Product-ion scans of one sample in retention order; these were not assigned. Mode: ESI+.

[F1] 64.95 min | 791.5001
strong (>30%): 418.488 435.490 436.519 607.651 651.593 668.835 775.343
medium (5-30%): 184.054 322.012 323.089 417.489 605.719 606.698 612.783 774.130
weak (<5%): 185.065 264.266 520.683 560.689 608.638 630.755 732.838 733.682 736.668 749.718 762.673

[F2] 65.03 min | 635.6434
strong (>30%): 617.764
medium (5-30%): 265.328 266.281 268.299 575.687 599.701 616.867 618.656
weak (<5%): 264.314 561.677 563.699 579.655 589.826 600.682 603.748 605.850 607.774

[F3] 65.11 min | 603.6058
strong (>30%): 585.675
medium (5-30%): 252.300 253.279 309.349 323.346 337.370 351.357 365.450 379.418 393.433 407.465 421.472 435.522 449.504 463.538 477.560 491.575 505.604 519.626 533.622 547.630 567.715
weak (<5%): 165.129 263.278 265.289 267.251 281.286 295.293 319.360 333.383 445.524 501.596 545.698 557.715 573.810 586.636

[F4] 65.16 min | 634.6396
strong (>30%): 615.758 616.746
medium (5-30%): 266.316 282.340 283.331 603.815 604.788
weak (<5%): 284.294 617.682

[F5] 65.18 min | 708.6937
strong (>30%): 632.747 650.731 651.630 690.809 691.740
medium (5-30%): 184.081 409.386 411.406 435.430 577.722 581.563 603.661 620.889 621.750 645.737 648.745 652.620 653.753 663.615 673.719 689.783
weak (<5%): 185.156 356.426 407.252 410.502 493.494 523.325 580.650 591.697 647.737 649.800 655.811 662.807 672.754 674.824 676.775

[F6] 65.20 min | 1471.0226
strong (>30%): 869.678 870.577 872.632 880.624 896.554 897.674 898.617 1453.297
medium (5-30%): 573.541 575.642 600.868 601.862 602.635 636.614 826.629 828.661 836.878 839.782 848.617 849.631 852.477 853.728 871.659 877.531 878.717 879.574 894.706 895.645 906.995 1081.849 1134.421 1191.021 1215.214 1411.094 1427.565 1435.294

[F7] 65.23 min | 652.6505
strong (>30%): 634.779
medium (5-30%): 606.766 616.743 633.776 635.724
weak (<5%): 300.331 324.350 340.390 352.438 396.425 589.706 617.780

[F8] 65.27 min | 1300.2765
strong (>30%): 413.503 532.814 614.832 619.845 644.702 648.564 673.694 675.565 676.591 686.662 700.600 717.660 856.054 895.273 944.981 974.777 1028.284 1034.021 1042.210 1125.593 1131.197 1203.598 1206.300 1222.325 1226.107 1241.004 1251.741 1259.138 1264.255 1281.358 1282.512 1283.414
medium (5-30%): 723.539 751.458 790.015 860.004

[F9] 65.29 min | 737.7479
strong (>30%): 681.639 702.690 719.730 720.739
medium (5-30%): 183.992 453.535 632.759 650.758 661.712 677.613 679.763 701.797
weak (<5%): 191.163 233.174 283.308 413.508 451.468 469.777 519.480 527.628 538.675 552.786 567.596 579.801 605.666 606.798 615.755 620.752 624.990 625.702 639.745 674.962 695.893 709.780 721.481 728.515

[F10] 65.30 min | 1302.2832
strong (>30%): 695.615 696.632 1284.262 1302.299
medium (5-30%): 580.427 610.540 631.586 634.309 650.881 652.956 653.815 668.604 669.605 676.561 679.669 692.469 693.545 694.592 697.646 698.327 699.739 713.623 727.523 741.801 796.772 827.114 848.911 897.171 918.381 934.861 1069.860 1242.315 1243.008 1246.175 1266.243 1285.224

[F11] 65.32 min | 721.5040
strong (>30%): 184.069 397.305 686.773 702.854 703.813 704.736
medium (5-30%): 184.952 454.320 579.678 580.657 593.622 594.532 595.617 606.823 660.818 661.660 662.777 663.759 664.953 665.719 685.865
weak (<5%): 313.280 398.445 422.465 578.971 589.776 623.664 634.770 644.886 646.918 658.901 674.781 684.779 689.742 693.859 705.616

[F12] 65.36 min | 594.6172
strong (>30%): 239.292 267.316 295.366 323.388
medium (5-30%): 270.333 272.338 310.360 576.767 577.694
weak (<5%): 296.364 324.340 327.402 534.677 559.777 575.718

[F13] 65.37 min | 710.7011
strong (>30%): 652.792 653.709 654.643 692.799
medium (5-30%): 311.374 598.605 634.746 650.906 655.672 674.841 675.801 691.859 693.684
weak (<5%): 318.354 380.458 476.504 482.584 496.605 525.845 542.630 566.802 579.768 581.531 597.780 612.666 622.825 623.807 633.730 647.976 649.813 651.761 664.742 676.846 678.755 682.159 694.647

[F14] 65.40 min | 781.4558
strong (>30%): 389.464 407.501 764.350
medium (5-30%): 340.060 406.847
weak (<5%): 390.109 408.337 762.910

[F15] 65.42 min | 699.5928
strong (>30%): 357.301 429.318 681.686
medium (5-30%): 269.246 375.284
weak (<5%): 385.445 429.927 447.357 680.674

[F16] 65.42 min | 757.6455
strong (>30%): 699.727 739.849
medium (5-30%): 184.086 281.136 503.378 616.683 625.816 626.901 640.849 644.719 645.747 672.848 697.841 698.798 721.928 725.899 727.786 738.816 740.910
weak (<5%): 429.206 483.575 490.590 501.537 505.440 586.011 631.715 657.846 669.784 683.940 687.301 700.714 701.886 711.898 712.941 722.788 729.888

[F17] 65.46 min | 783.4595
strong (>30%): 389.473 408.488 409.470 766.279
medium (5-30%): 184.153 340.125 341.091 342.170 406.882 600.159 642.802 723.712 724.774 764.966
weak (<5%): 377.463 392.344 393.278 410.094 565.300 696.778 727.694 741.925 763.933 766.977

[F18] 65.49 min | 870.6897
strong (>30%): 184.057
medium (5-30%): 184.776 685.761 811.876 852.910
weak (<5%): 590.573 614.633 810.825 827.817 851.966

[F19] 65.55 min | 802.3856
strong (>30%): 184.094 661.748
medium (5-30%): 783.895 784.848
weak (<5%): 185.126 660.620 662.602 741.865 743.898 759.813

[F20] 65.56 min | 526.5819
strong (>30%): 268.300 269.303 296.331 297.334 507.570 526.583
medium (5-30%): 270.306 272.295 273.298 298.338 301.329 508.572
weak (<5%): 212.237 213.240 254.284 255.287 282.315 283.319 300.326 302.332 325.365 353.397

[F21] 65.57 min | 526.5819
strong (>30%): 507.872
weak (<5%): 508.914

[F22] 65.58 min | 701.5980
strong (>30%): 357.380 358.344 359.337 429.400 430.394 431.383 682.790 683.750
medium (5-30%): 269.290 375.304 376.374 377.351 643.780 682.048
weak (<5%): 270.269 387.394 413.371 449.416 627.511 641.761 642.768 684.653

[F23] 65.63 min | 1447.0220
strong (>30%): 576.399 853.610 854.596 871.483 872.613 873.655 1429.305
medium (5-30%): 573.671 575.576 598.692 599.758 600.553 679.508 822.850 824.673 844.627 845.715 847.729 852.634 869.587 870.324 874.653 879.653 881.722 882.765 897.769 898.741 899.660 900.692 921.884 1044.265 1165.923 1403.830 1408.929 1415.457 1428.237

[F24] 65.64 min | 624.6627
strong (>30%): 267.331 268.325 605.856 606.796
medium (5-30%): 325.379 368.450 588.783
weak (<5%): 269.307 607.627

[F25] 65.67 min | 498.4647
strong (>30%): 498.466
weak (<5%): 479.538

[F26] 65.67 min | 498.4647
strong (>30%): 479.671

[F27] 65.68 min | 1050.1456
strong (>30%): 524.576 525.579 526.583
weak (<5%): 268.299 296.330 527.587

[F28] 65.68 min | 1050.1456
strong (>30%): 524.790 525.711 526.678

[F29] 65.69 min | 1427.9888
strong (>30%): 563.468 575.487 800.341 807.749 823.695 824.576 825.661 829.371 849.724 850.641 880.590 1159.200 1197.827 1409.569 1410.461
medium (5-30%): 577.651 604.629 684.575 785.717 792.739 821.759 837.594 838.492 851.354 852.506 853.841 898.982 1000.543 1093.087 1109.990 1163.810 1206.069 1223.320 1238.375 1330.414 1411.085

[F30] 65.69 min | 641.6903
strong (>30%): 524.575
medium (5-30%): 118.122 268.299 296.330 506.565
weak (<5%): 510.561

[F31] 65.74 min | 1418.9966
strong (>30%): 653.763 778.638 785.854 791.692 792.947 812.757 813.860 828.160 843.641 956.555 966.677 1135.158 1140.421 1179.020 1217.904 1236.376 1259.250 1333.119 1359.568 1376.424 1383.459 1387.268 1389.621 1400.988 1402.366 1410.179 1414.290
medium (5-30%): 631.781 669.788 756.480 763.559 814.558 845.036 1138.652 1150.167 1219.019

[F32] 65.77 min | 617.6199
strong (>30%): 599.714
medium (5-30%): 225.237 239.124 253.213 266.314 267.251 281.323 295.272 309.372 323.328 337.272 351.376 365.374 379.342 393.405 407.434 421.428 435.457 449.452 477.530 491.486 505.551 519.571 533.564 547.635 559.612 561.721 571.715 581.659
weak (<5%): 193.162 197.135 207.187 211.120 389.434 598.802 600.676

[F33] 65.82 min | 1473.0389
strong (>30%): 575.587 853.546 854.584 871.611 872.649 879.638 880.669 897.616 898.704 899.716
medium (5-30%): 295.003 601.722 602.625 624.533 848.580 850.086 850.963 852.654 861.894 867.533 869.643 870.641 873.589 874.789 875.660 876.560 881.738 896.572 900.604 991.190 1193.059 1218.970 1354.239 1399.199 1413.303 1455.338

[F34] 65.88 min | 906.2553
strong (>30%): 149.044 184.073 221.084 225.042 239.094 281.050 299.061 341.017 355.069 359.027 429.088
medium (5-30%): 167.055 185.077 285.009 344.976 400.983 415.035 418.994
weak (<5%): 124.999 147.065 207.031 227.022 266.998 295.102 326.963 342.997 474.999 489.053

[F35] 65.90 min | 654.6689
strong (>30%): 636.656
medium (5-30%): 266.285 267.287 278.283 284.295 285.298 286.298 369.392 598.445 635.688
weak (<5%): 95.085 109.101 268.263 268.290 283.261 302.303 303.308 311.295 368.384 370.392 607.659 608.656 618.644 653.108

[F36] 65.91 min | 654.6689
strong (>30%): 635.881 636.760
medium (5-30%): 637.536
weak (<5%): 284.304 285.286 598.596

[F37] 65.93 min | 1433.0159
strong (>30%): 656.517 797.644 806.742 808.773 810.699 821.913 828.773 838.685 879.533 883.723 1046.995 1373.395 1414.860 1415.507
medium (5-30%): 575.559 583.017 588.833 613.668 783.538 796.610 805.796 809.599 811.852 820.047 822.741 827.620 909.642 1073.035 1109.879 1130.800 1216.430 1232.643 1264.494 1335.330 1369.248 1375.043

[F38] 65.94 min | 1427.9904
strong (>30%): 536.851 613.552 826.554 827.517 840.625 853.732 863.040 867.959 869.300 1115.366 1196.856 1222.579 1262.824 1272.500 1354.175 1370.290 1394.174 1411.466 1412.363
medium (5-30%): 544.591 696.912 705.708 794.783 823.670 839.530 1059.982 1061.002 1080.223 1116.050 1243.379 1244.689 1315.344 1328.402 1336.255 1338.350 1374.149

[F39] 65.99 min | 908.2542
strong (>30%): 149.045 184.073 221.084 225.042 239.094 281.050 285.009 299.061 341.017 355.069 359.027 360.028 361.025
medium (5-30%): 150.043 151.041 167.055 222.084 223.080 226.042 227.038 240.096 282.051 283.048 286.009 287.006 300.062 301.058 342.017 343.015 344.974 356.069 357.067 400.984 402.983 418.994 524.576

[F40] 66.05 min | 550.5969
strong (>30%): 532.737
medium (5-30%): 531.712 533.691

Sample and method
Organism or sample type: Homo sapiens
Acquired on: LTQ Orbitrap Velos
Material: primary lung fibroblasts
Treatment: mock infection (control)
Method: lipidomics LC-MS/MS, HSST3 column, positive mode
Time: 48 h
Project: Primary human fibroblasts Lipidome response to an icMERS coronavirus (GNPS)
